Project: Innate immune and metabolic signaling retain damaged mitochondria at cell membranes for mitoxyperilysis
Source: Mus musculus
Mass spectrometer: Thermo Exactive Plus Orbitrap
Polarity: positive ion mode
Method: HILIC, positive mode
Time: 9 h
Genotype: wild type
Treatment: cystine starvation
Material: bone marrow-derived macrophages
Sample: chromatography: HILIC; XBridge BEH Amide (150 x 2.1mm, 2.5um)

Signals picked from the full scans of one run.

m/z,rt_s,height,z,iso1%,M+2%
358.269,710,2.3e5,-,-,-
179.063,710,2.2e5,-,-,-
242.174,710,2.2e5,-,-,-
226.179,712,2.4e6,-,-,-
245.076,712,1.3e6,-,-,-
585.338,712,9.8e5,1,27,-
82.945,712,8.7e5,-,-,-
267.058,712,8.4e5,-,-,-
110.035,712,4.8e5,-,-,-
111.055,712,4.7e5,-,-,-
190.159,712,4.2e5,-,-,-
181.999,712,2.5e5,-,-,-
336.566,712,2.4e5,-,-,-
179.106,712,2.3e5,-,-,-
119.035,714,1.1e6,-,-,-
555.291,714,5.6e5,-,-,-
456.124,714,4.9e5,-,-,-
504.347,714,3.7e5,-,-,-
404.235,714,3.3e5,-,-,-
88.063,714,2.3e5,-,-,-
114.038,717,4.2e5,-,-,-
137.029,717,2.9e5,-,-,-
195.099,719,2.9e6,1,7,-
210.134,719,1.9e6,1,12,-
426.168,719,1.2e6,-,-,-
197.000,719,1.0e6,-,-,-
137.004,719,9.4e5,-,-,-
131.930,719,8.3e5,-,-,-
106.086,719,7.9e5,-,-,-
110.020,719,5.0e5,-,-,-
110.035,719,4.6e5,-,-,-
471.226,719,4.2e5,-,-,-
237.134,719,3.9e5,-,-,-
128.107,719,3.7e5,-,-,-
184.169,719,3.5e5,-,-,-
253.117,719,3.4e5,-,-,-
173.985,719,3.4e5,-,-,-
174.953,719,3.4e5,-,-,-
137.028,719,3.2e5,-,-,-
271.205,719,3.1e5,-,-,-
199.001,719,2.8e5,-,-,-
258.108,719,2.4e5,-,-,-
274.087,719,2.2e5,-,-,-
295.065,722,2.8e6,-,-,-
119.035,722,1.5e6,-,-,-
184.144,722,1.4e6,1,11,-
343.004,722,7.2e5,-,-,-
559.322,722,5.8e5,-,-,-
352.164,722,5.2e5,-,-,-
341.007,722,3.3e5,-,-,-
70.065,722,3.2e5,-,-,-
199.180,722,3.1e5,-,-,-
294.099,722,3.1e5,-,-,-
255.174,722,2.7e5,-,-,-
181.170,722,2.5e5,-,-,-
157.170,722,2.2e5,-,-,-
419.314,724,1.7e6,1,31,-
292.143,724,1.2e6,-,-,-
98.512,724,9.8e5,-,-,-
258.160,724,7.1e5,-,-,-
257.189,724,6.4e5,-,-,-
433.330,724,5.8e5,-,-,-
208.169,724,5.2e5,-,-,-
341.294,724,4.9e5,-,-,-
402.125,724,4.2e5,-,-,-
253.191,724,4.1e5,-,-,-
405.138,724,3.7e5,-,-,-
175.001,724,3.6e5,-,-,-
497.059,724,3.3e5,-,-,-
146.081,724,3.1e5,-,-,-
344.214,724,2.8e5,-,-,-
171.185,724,2.4e5,-,-,-
250.104,726,1.7e6,-,-,-
196.169,726,7.4e5,-,-,-
367.171,726,6.8e5,-,-,-
268.057,726,5.8e5,-,-,-
86.060,726,5.0e5,-,-,-
329.158,726,4.9e5,-,-,-
364.141,726,4.1e5,-,-,-
144.065,726,4.0e5,-,-,-
245.189,726,3.7e5,-,-,-
285.241,726,2.5e5,-,-,-
215.143,726,2.4e5,-,-,-
283.114,726,2.3e5,-,-,-
85.028,726,2.2e5,-,-,-
267.986,728,1.1e6,-,-,-
73.028,728,1.0e6,-,-,-
161.092,728,4.8e5,-,-,-
209.139,728,3.6e5,-,-,-
249.196,728,3.4e5,-,-,-
725.553,728,3.0e5,-,-,-
247.093,728,2.8e5,-,-,-
159.149,728,2.4e5,-,-,-
61.028,731,7.6e5,-,-,-
229.158,731,5.0e5,-,-,-
226.191,731,4.8e5,-,-,-
61.028,731,4.7e5,-,-,-
156.138,731,2.6e5,-,-,-
101.071,731,2.6e5,-,-,-
140.143,733,2.1e6,-,-,-
206.084,733,1.8e6,1,11,-
236.095,733,1.8e6,1,13,-
269.185,733,1.3e6,-,-,-
381.187,733,9.2e5,-,-,-
178.072,733,6.3e5,-,-,-
345.001,733,6.0e5,-,-,-
292.102,733,5.8e5,-,-,-
221.201,733,5.3e5,-,-,-
301.151,733,4.9e5,-,-,-
154.159,733,4.8e5,-,-,-
282.082,733,4.6e5,-,-,-
473.263,733,4.5e5,-,-,-
171.132,733,4.5e5,-,-,-
267.981,733,3.2e5,-,-,-
346.080,733,2.6e5,-,-,-
268.015,733,2.5e5,-,-,-
155.974,735,2.1e6,-,-,-
265.104,735,1.2e6,-,-,-
290.122,735,1.1e6,1,19,-
131.930,735,9.5e5,-,-,-
700.569,735,8.9e5,1,40,-
274.091,735,8.4e5,-,-,-
213.159,735,8.0e5,-,-,-
101.060,735,7.4e5,-,-,-
520.508,735,5.8e5,-,-,-
311.145,735,5.6e5,-,-,-
588.353,735,4.1e5,-,-,-
682.558,735,3.6e5,-,-,-
543.186,735,3.6e5,-,-,-
133.049,735,3.4e5,-,-,-
73.076,735,3.3e5,-,-,-
290.001,735,3.2e5,-,-,-
538.518,735,2.7e5,-,-,-
378.333,735,2.6e5,-,-,-
85.028,735,2.4e5,-,-,-
137.059,738,1.7e6,-,-,-
60.045,738,1.5e6,1,6,-
73.028,738,1.2e6,-,-,-
254.088,738,1.1e6,-,-,-
71.013,738,7.3e5,-,-,-
85.076,738,6.9e5,-,-,-
362.758,738,6.8e5,2,47,-
306.080,738,6.5e5,-,-,-
69.033,738,6.3e5,-,-,-
243.174,738,6.1e5,-,-,-
164.056,738,5.4e5,-,-,-
252.072,738,5.4e5,-,-,-
112.050,738,4.9e5,-,-,-
116.143,738,4.4e5,-,-,-
135.053,738,4.1e5,-,-,-
501.053,738,4.1e5,-,-,-
236.077,738,3.9e5,-,-,-
157.013,738,3.9e5,-,-,-
213.075,738,3.7e5,-,-,-
242.175,738,3.3e5,-,-,-
348.175,738,2.7e5,-,-,-
67.150,738,2.5e5,-,-,-
180.174,738,2.4e5,-,-,-
227.125,740,2.9e6,1,11,-
343.210,740,1.5e6,-,-,-
172.119,740,1.2e6,-,-,-
247.143,740,1.1e6,1,16,-
115.063,740,7.3e5,-,-,-
150.058,740,7.1e5,-,-,-
263.105,740,6.2e5,-,-,-
268.152,740,6.2e5,-,-,-
366.151,740,5.2e5,-,-,-
129.102,740,5.0e5,-,-,-
73.028,740,3.0e5,-,-,-
91.622,740,2.9e5,-,-,-
308.163,740,2.6e5,-,-,-
80.049,740,2.5e5,-,-,-
183.996,740,2.4e5,-,-,-
188.070,740,2.4e5,-,-,-
232.154,740,2.4e5,-,-,-
206.084,743,2.0e6,-,-,-
372.077,743,4.0e5,-,-,-
204.069,743,2.4e5,-,-,-
176.074,743,2.4e5,-,-,-
144.138,743,2.3e5,-,-,-
241.158,743,2.3e5,-,-,-
80.948,745,1.8e6,-,-,-
161.117,745,7.4e5,-,-,-
239.175,745,7.3e5,-,-,-
226.082,745,6.1e5,-,-,-
139.002,745,3.5e5,-,-,-
243.170,745,2.6e5,-,-,-
257.164,745,2.5e5,-,-,-
318.299,747,4.2e5,-,-,-
204.086,747,2.6e5,-,-,-
138.128,750,2.5e6,1,8,-
115.123,750,8.4e5,-,-,-
524.298,750,5.0e5,-,-,-
215.175,750,4.8e5,-,-,-
316.284,750,4.3e5,-,-,-
174.055,754,3.6e5,-,-,-
451.218,754,3.5e5,-,-,-
227.175,754,3.2e5,-,-,-
154.044,754,2.7e5,-,-,-
363.288,757,1.2e6,1,29,-
526.313,757,1.2e6,1,33,-
267.206,757,2.4e5,-,-,-
87.044,759,8.9e5,-,-,-
166.072,759,6.2e5,-,-,-
621.301,762,1.2e6,1,30,-
603.292,762,6.9e5,1,39,-
116.045,762,6.9e5,-,-,-
643.283,762,5.1e5,-,-,-
418.142,762,3.5e5,-,-,-
339.288,764,2.7e6,1,22,-
98.512,764,2.7e6,-,-,-
172.956,764,1.8e6,-,-,-
197.001,764,1.7e6,-,-,-
131.930,764,1.2e6,-,-,-
110.020,764,1.2e6,-,-,-
139.050,764,1.1e6,-,-,-
367.171,764,8.2e5,1,15,-
281.116,764,7.9e5,1,11,-
321.193,764,7.0e5,-,-,-
173.985,764,6.1e5,-,-,-
174.953,764,5.6e5,-,-,-
157.975,764,4.5e5,-,-,-
199.001,764,3.6e5,-,-,-
133.927,764,3.3e5,-,-,-
113.964,764,3.3e5,-,-,-
174.956,764,3.1e5,-,-,-
394.178,764,2.9e5,-,-,-
323.190,764,2.4e5,-,-,-
153.979,764,2.2e5,-,-,-
159.051,766,1.6e6,1,6,-
202.107,766,1.3e6,-,-,-
88.112,766,1.0e6,-,-,-
90.063,766,4.9e5,-,-,-
184.097,766,4.7e5,-,-,-
242.099,766,3.7e5,-,-,-
136.021,766,3.5e5,-,-,-
152.057,766,3.5e5,-,-,-
253.227,766,2.7e5,-,-,-
90.055,766,2.3e5,-,-,-
136.112,769,1.9e6,-,-,-
280.214,769,1.7e6,1,14,35
153.138,769,1.5e6,-,-,-
170.141,769,1.1e6,-,-,-
260.185,769,1.0e6,-,-,-
122.096,769,7.4e5,-,-,-
96.081,769,5.1e5,-,-,-
391.175,769,5.0e5,-,-,-
156.138,769,4.8e5,-,-,-
185.128,769,3.6e5,-,-,-
605.308,769,2.6e5,-,-,-
337.273,769,2.5e5,-,-,-
601.333,771,1.9e6,1,29,-
341.304,771,1.0e6,1,18,-
623.315,771,8.3e5,1,37,-
171.208,771,7.8e5,-,-,-
126.066,771,4.3e5,-,-,-
467.195,771,3.3e5,-,-,-
587.354,774,1.2e6,1,41,9
132.102,774,5.3e5,-,-,-
164.139,774,2.8e5,-,-,-
157.133,776,1.9e6,1,8,-
581.307,776,1.9e6,1,23,-
318.180,776,1.8e6,1,18,-
172.156,776,1.4e6,1,9,-
599.318,776,6.3e5,1,31,-
155.154,776,5.4e5,-,-,-
130.065,776,3.3e5,-,-,-
127.073,776,2.3e5,-,-,-
292.102,778,2.2e6,1,13,-
83.085,778,1.9e6,1,8,-
700.569,778,9.7e5,1,44,-
585.339,778,8.1e5,-,-,-
520.508,778,6.3e5,1,34,-
342.238,778,6.1e5,1,18,-
862.621,778,5.8e5,1,51,-
90.063,778,4.5e5,-,-,-
682.559,778,4.1e5,-,-,-
173.165,778,3.4e5,-,-,-
538.519,778,3.3e5,-,-,-
588.855,778,3.0e5,2,38,-
311.257,778,2.2e5,-,-,-
261.144,781,3.9e5,-,-,-
579.348,781,3.4e5,2,63,-
169.133,781,2.8e5,-,-,-
286.150,781,2.6e5,-,-,-
279.170,783,2.5e6,1,14,-
377.144,783,1.3e6,1,16,-
213.196,783,9.6e5,-,-,-
125.107,783,9.1e5,-,-,-
239.211,783,3.7e5,-,-,-
559.323,786,4.9e5,-,-,-
199.180,788,7.8e5,-,-,-
221.169,788,6.7e5,2,27,-
265.154,790,2.1e6,-,-,-
246.206,790,1.8e6,1,13,-
187.144,790,1.3e6,-,-,-
272.185,790,7.1e5,-,-,-
441.331,790,2.8e5,-,-,-
190.097,790,2.3e5,-,-,-
433.243,790,2.2e5,-,-,-
465.344,793,1.7e6,-,-,-
184.144,793,6.5e5,-,-,-
225.196,793,6.4e5,-,-,-
114.055,793,5.9e5,-,-,-
124.087,793,5.5e5,-,-,-
253.190,793,4.1e5,-,-,-
166.086,793,3.7e5,-,-,-
120.081,793,3.7e5,-,-,-
295.128,793,3.3e5,-,-,-
132.065,793,2.9e5,-,-,-
113.054,793,2.6e5,-,-,-
419.195,793,2.2e5,-,-,-
441.244,795,2.0e6,-,-,-
267.072,795,1.7e6,1,14,-
246.189,795,8.9e5,-,-,-
228.097,795,7.7e5,-,-,-
172.169,795,3.4e5,-,-,-
162.058,795,3.3e5,-,-,-
137.065,795,3.3e5,-,-,-
307.266,795,3.1e5,-,-,-
291.069,798,3.0e6,1,10,-
285.082,798,1.3e6,-,-,-
297.126,798,8.4e5,1,16,-
538.172,798,5.8e5,-,-,-
496.178,798,5.8e5,-,-,-
503.050,798,3.2e5,-,-,-
315.148,798,2.7e5,-,-,-
137.086,798,2.6e5,-,-,-
67.029,798,2.4e5,-,-,-
99.512,798,2.2e5,-,-,-
155.974,800,2.8e6,-,-,-
131.930,800,1.6e6,-,-,-
197.000,800,1.2e6,-,-,-
170.096,800,9.7e5,-,-,-
269.137,800,6.4e5,-,-,-
133.927,800,5.9e5,-,-,-
174.953,800,5.5e5,-,-,-
173.985,800,3.7e5,-,-,-
199.001,800,3.4e5,-,-,-
400.009,800,2.6e5,-,-,-
100.112,802,1.4e6,-,-,-
368.172,802,1.2e6,1,14,-
354.176,802,7.0e5,-,-,-
285.216,802,4.5e5,-,-,-
181.162,802,4.3e5,-,-,-
137.062,802,3.9e5,-,-,-
266.138,805,9.0e5,-,-,-
88.076,805,8.7e5,-,-,-
102.091,805,5.1e5,-,-,-
197.165,805,4.8e5,-,-,-
88.087,805,4.7e5,-,-,-
266.157,805,4.3e5,-,-,-
136.038,805,2.8e5,-,-,-
721.052,805,2.2e5,-,-,-
137.088,807,1.3e6,-,-,-
184.169,807,1.1e6,-,-,-
137.028,807,4.7e5,-,-,-
144.113,807,2.6e5,-,-,-
172.956,809,1.4e6,-,-,-
559.343,809,9.7e5,1,23,-
137.063,809,5.1e5,-,-,-
157.974,809,3.9e5,-,-,-
358.983,809,3.5e5,-,-,-
73.076,809,3.2e5,-,-,-
253.028,809,2.4e5,-,-,-
111.092,811,9.6e5,-,-,-
123.117,811,9.3e5,-,-,-
168.138,811,5.7e5,-,-,-
316.222,811,4.7e5,-,-,-
141.102,811,4.0e5,-,-,-
112.076,811,3.8e5,-,-,-
72.081,814,1.4e6,-,-,-
185.128,814,9.6e5,-,-,-
110.020,814,4.6e5,-,-,-
89.507,814,2.4e5,-,-,-
164.139,814,2.4e5,-,-,-
85.076,814,2.4e5,-,-,-
119.035,816,1.9e6,-,-,-
314.145,816,1.6e6,-,-,-
137.088,816,1.4e6,-,-,-
110.035,816,1.3e6,-,-,-
98.512,816,1.2e6,-,-,-
270.085,816,9.9e5,-,-,-
343.179,816,7.0e5,-,-,-
264.107,816,5.8e5,-,-,-
113.107,816,3.3e5,-,-,-
137.066,816,3.2e5,-,-,-
476.195,816,3.1e5,-,-,-
184.933,816,3.1e5,-,-,-
141.138,816,2.9e5,-,-,-
733.956,816,2.9e5,2,74,-
186.930,816,2.8e5,-,-,-
137.027,816,2.5e5,-,-,-
721.449,816,2.4e5,2,57,-
120.019,816,2.3e5,-,-,-
559.149,819,2.5e6,1,27,-
281.116,819,1.8e6,-,-,-
244.154,819,1.3e6,-,-,-
689.891,819,1.2e6,2,57,-
143.118,819,5.6e5,-,-,-
